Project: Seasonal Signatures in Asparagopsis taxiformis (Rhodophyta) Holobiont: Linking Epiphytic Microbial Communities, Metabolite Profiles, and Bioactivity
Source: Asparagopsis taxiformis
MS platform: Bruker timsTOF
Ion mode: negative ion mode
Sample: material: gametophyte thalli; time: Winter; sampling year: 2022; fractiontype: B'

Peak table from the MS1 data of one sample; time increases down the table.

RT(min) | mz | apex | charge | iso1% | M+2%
0.54 | 478.638 | 3.7e3 | - | - | -
0.58 | 156.888 | 3.6e3 | - | - | -
0.58 | 221.873 | 3.2e3 | - | - | -
0.58 | 306.784 | 3.1e3 | - | - | -
0.61 | 421.738 | 3.6e3 | - | - | -
0.61 | 378.707 | 3.5e3 | - | - | -
0.61 | 184.901 | 3.3e3 | - | - | -
0.61 | 154.891 | 2.5e3 | - | - | -
0.61 | 255.233 | 1.5e3 | - | - | -
0.64 | 337.740 | 3.5e3 | - | - | -
0.64 | 426.694 | 2.3e3 | - | - | -
0.64 | 260.860 | 1.9e3 | - | - | -
0.64 | 534.587 | 1.5e3 | - | - | -
0.67 | 299.875 | 2.0e3 | - | - | -
0.70 | 524.671 | 1.7e3 | - | - | -
0.70 | 530.595 | 1.4e3 | - | - | -
0.72 | 446.641 | 1.9e3 | - | - | -
0.72 | 563.554 | 1.9e3 | - | - | -
0.72 | 515.567 | 1.9e3 | - | - | -
0.72 | 469.580 | 1.3e3 | - | - | -
0.75 | 388.663 | 3.7e3 | - | - | -
0.79 | 126.921 | 2.3e3 | - | - | -
0.79 | 517.566 | 1.8e3 | - | - | -
0.79 | 439.647 | 1.6e3 | - | - | -
0.82 | 440.645 | 3.3e3 | - | - | -
0.82 | 444.643 | 3.0e3 | - | - | -
0.84 | 140.937 | 2.0e3 | - | - | -
0.84 | 169.950 | 1.6e3 | - | - | -
0.86 | 340.677 | 1.7e3 | - | - | -
0.86 | 392.661 | 1.6e3 | - | - | -
0.88 | 386.738 | 1.9e3 | - | - | -
0.88 | 260.882 | 1.5e3 | - | - | -
0.90 | 342.675 | 2.8e3 | - | - | -
0.90 | 388.736 | 2.0e3 | - | - | -
0.92 | 344.673 | 1.6e3 | - | - | -
0.95 | 332.728 | 3.2e3 | - | - | -
0.95 | 398.655 | 1.7e3 | - | - | -
0.97 | 334.726 | 2.9e3 | - | - | -
0.99 | 294.689 | 1.5e3 | - | - | -
0.99 | 296.687 | 1.4e3 | - | - | -
1.03 | 288.738 | 2.8e3 | - | - | -
1.03 | 284.742 | 2.6e3 | - | - | -
1.16 | 230.872 | 1.2e3 | - | - | -
1.44 | 122.941 | 2.7e3 | - | - | -
1.45 | 312.823 | 1.4e3 | - | - | -
1.57 | 124.938 | 1.8e3 | - | - | -
1.59 | 124.924 | 3.1e3 | - | - | -
1.68 | 302.682 | 1.3e3 | - | - | -
1.73 | 174.993 | 2.3e3 | - | - | -
1.86 | 222.915 | 2.5e3 | - | - | -
2.02 | 122.967 | 1.2e3 | - | - | -
2.12 | 138.940 | 2.4e3 | - | - | -
2.14 | 140.938 | 2.3e3 | - | - | -
2.21 | 126.922 | 2.4e3 | - | - | -
2.23 | 206.950 | 1.2e3 | - | - | -
2.26 | 264.886 | 1.2e3 | - | - | -
2.31 | 328.879 | 1.2e3 | - | - | -
2.33 | 220.829 | 2.4e3 | - | - | -
2.33 | 203.870 | 1.6e3 | - | - | -
2.40 | 205.868 | 2.1e3 | - | - | -
2.40 | 230.831 | 1.2e3 | - | - | -
2.57 | 350.669 | 1.2e3 | - | - | -
2.69 | 328.880 | 1.2e3 | - | - | -
2.84 | 176.936 | 2.5e3 | - | - | -
3.06 | 350.669 | 1.3e3 | - | - | -
3.24 | 306.679 | 1.8e3 | - | - | -
3.35 | 294.904 | 1.4e3 | - | - | -
3.43 | 258.844 | 1.4e3 | - | - | -
3.50 | 304.681 | 2.1e3 | - | - | -
3.50 | 306.838 | 1.8e3 | - | - | -
3.52 | 296.818 | 2.4e3 | - | - | -
3.52 | 266.825 | 2.1e3 | - | - | -
3.54 | 292.822 | 1.6e3 | - | - | -
3.54 | 312.829 | 1.5e3 | - | - | -
3.59 | 294.820 | 3.1e3 | - | - | -
3.59 | 302.683 | 1.8e3 | - | - | -
3.59 | 328.880 | 1.5e3 | - | - | -
3.59 | 126.922 | 1.2e3 | - | - | -
3.61 | 306.838 | 1.8e3 | - | - | -
3.61 | 255.233 | 1.3e3 | - | - | -
3.64 | 310.834 | 3.1e3 | - | - | -
3.64 | 184.901 | 1.6e3 | - | - | -
3.64 | 140.936 | 1.3e3 | - | - | -
3.68 | 138.938 | 2.1e3 | - | - | -
3.68 | 294.904 | 1.7e3 | - | - | -
3.68 | 198.870 | 1.6e3 | - | - | -
3.69 | 186.899 | 2.5e3 | - | - | -
3.71 | 312.828 | 1.3e3 | - | - | -
3.80 | 246.927 | 1.6e3 | - | - | -
3.85 | 250.754 | 1.4e3 | - | - | -
3.90 | 292.846 | 1.2e3 | - | - | -
3.95 | 334.897 | 1.6e3 | - | - | -
4.00 | 284.831 | 1.5e3 | - | - | -
4.02 | 284.815 | 1.2e3 | - | - | -
4.13 | 292.846 | 1.4e3 | - | - | -
4.22 | 138.020 | 2.4e3 | - | - | -
4.24 | 220.830 | 1.4e3 | - | - | -
4.28 | 201.025 | 1.3e3 | - | - | -
4.30 | 420.188 | 2.7e3 | - | - | -
4.32 | 454.661 | 2.4e3 | - | - | -
4.32 | 450.665 | 1.9e3 | - | - | -
4.32 | 140.937 | 1.4e3 | - | - | -
4.34 | 530.591 | 3.5e3 | - | - | -
4.34 | 452.663 | 3.0e3 | - | - | -
4.34 | 126.922 | 1.6e3 | - | - | -
4.35 | 536.585 | 3.5e3 | - | - | -
4.35 | 293.768 | 3.0e3 | - | - | -
4.35 | 212.838 | 1.6e3 | - | - | -
4.35 | 291.770 | 1.2e3 | - | - | -
4.35 | 136.878 | 1.2e3 | - | - | -
4.38 | 531.255 | 2.3e3 | - | - | -
4.38 | 533.254 | 2.2e3 | - | - | -
4.38 | 356.782 | 1.9e3 | - | - | -
4.40 | 340.768 | 2.5e3 | - | - | -
4.40 | 314.771 | 1.6e3 | - | - | -
4.40 | 224.876 | 1.4e3 | - | - | -
4.42 | 352.786 | 3.0e3 | - | - | -
4.42 | 338.770 | 2.8e3 | - | - | -
4.42 | 308.777 | 1.7e3 | - | - | -
4.44 | 354.784 | 3.4e3 | - | - | -
4.44 | 350.788 | 1.2e3 | - | - | -
4.46 | 230.849 | 1.9e3 | - | - | -
4.54 | 118.891 | 3.4e3 | - | - | -
4.54 | 138.875 | 1.7e3 | - | - | -
4.54 | 292.846 | 1.4e3 | - | - | -
4.56 | 295.766 | 3.0e3 | - | - | -
4.56 | 288.768 | 2.5e3 | - | - | -
4.56 | 328.782 | 1.8e3 | - | - | -
4.56 | 330.780 | 1.4e3 | - | - | -
4.58 | 284.736 | 2.4e3 | - | - | -
4.77 | 426.663 | 1.4e3 | - | - | -
4.82 | 242.176 | 3.7e3 | - | - | -
4.84 | 374.728 | 3.6e3 | - | - | -
4.84 | 284.815 | 3.2e3 | - | - | -
4.87 | 372.731 | 3.2e3 | - | - | -
4.87 | 286.812 | 3.0e3 | - | - | -
4.87 | 416.664 | 1.8e3 | - | - | -
4.87 | 296.688 | 1.3e3 | - | - | -
4.87 | 392.696 | 1.3e3 | - | - | -
4.89 | 264.810 | 2.0e3 | - | - | -
4.89 | 138.875 | 1.5e3 | - | - | -
4.89 | 558.564 | 1.5e3 | - | - | -
4.89 | 390.742 | 1.4e3 | - | - | -
4.89 | 266.807 | 1.2e3 | - | - | -
4.91 | 388.744 | 2.7e3 | - | - | -
4.91 | 224.876 | 2.1e3 | - | - | -
4.91 | 386.746 | 2.0e3 | - | - | -
4.91 | 556.567 | 1.3e3 | - | - | -
4.93 | 186.881 | 2.3e3 | - | - | -
4.93 | 496.693 | 1.8e3 | - | - | -
4.96 | 182.886 | 3.1e3 | - | - | -
4.96 | 346.779 | 3.0e3 | - | - | -
4.98 | 498.691 | 1.9e3 | - | - | -
4.98 | 334.725 | 1.5e3 | - | - | -
5.02 | 518.855 | 3.0e3 | - | - | -
5.02 | 344.781 | 2.7e3 | - | - | -
5.02 | 514.858 | 2.6e3 | - | - | -
5.02 | 169.124 | 1.9e3 | - | - | -
5.02 | 145.014 | 1.5e3 | - | - | -
5.04 | 436.929 | 1.8e3 | - | - | -
5.04 | 434.932 | 1.5e3 | - | - | -
5.07 | 328.765 | 3.3e3 | - | - | -
5.11 | 342.783 | 1.3e3 | - | - | -
5.13 | 332.759 | 2.9e3 | - | - | -
5.13 | 299.044 | 1.6e3 | - | - | -
5.16 | 140.919 | 3.1e3 | - | - | -
5.16 | 388.640 | 1.2e3 | - | - | -
5.18 | 379.041 | 3.6e3 | - | - | -
5.18 | 335.051 | 2.8e3 | - | - | -
5.18 | 221.119 | 2.6e3 | - | - | -
5.18 | 346.736 | 1.9e3 | - | - | -
5.18 | 414.683 | 1.7e3 | - | - | -
5.18 | 288.790 | 1.6e3 | - | - | -
5.21 | 232.869 | 2.1e3 | - | - | -
5.21 | 348.777 | 1.3e3 | - | - | -
5.23 | 144.965 | 1.8e3 | - | - | -
5.23 | 261.060 | 1.4e3 | - | - | -
5.23 | 282.735 | 1.3e3 | - | - | -
5.28 | 622.523 | 3.4e3 | - | - | -
5.28 | 229.836 | 1.6e3 | - | - | -
5.30 | 618.527 | 3.5e3 | - | - | -
5.30 | 764.364 | 3.2e3 | - | - | -
5.30 | 418.759 | 2.7e3 | - | - | -
5.30 | 103.004 | 2.6e3 | - | - | -
5.30 | 306.762 | 2.2e3 | - | - | -
5.30 | 578.590 | 2.0e3 | - | - | -
5.30 | 312.823 | 1.7e3 | - | - | -
5.30 | 241.075 | 1.4e3 | - | - | -
5.30 | 624.520 | 1.4e3 | - | - | -
5.32 | 766.362 | 2.7e3 | - | - | -
5.32 | 598.517 | 2.3e3 | - | - | -
5.32 | 576.592 | 1.6e3 | - | - | -
5.32 | 448.707 | 1.2e3 | - | - | -
5.32 | 608.525 | 1.2e3 | - | - | -
5.34 | 392.682 | 3.6e3 | - | - | -
5.34 | 502.579 | 3.3e3 | - | - | -
5.34 | 504.577 | 3.0e3 | - | - | -
5.34 | 312.756 | 2.3e3 | - | - | -
5.34 | 606.511 | 2.2e3 | - | - | -
5.34 | 436.690 | 1.9e3 | - | - | -
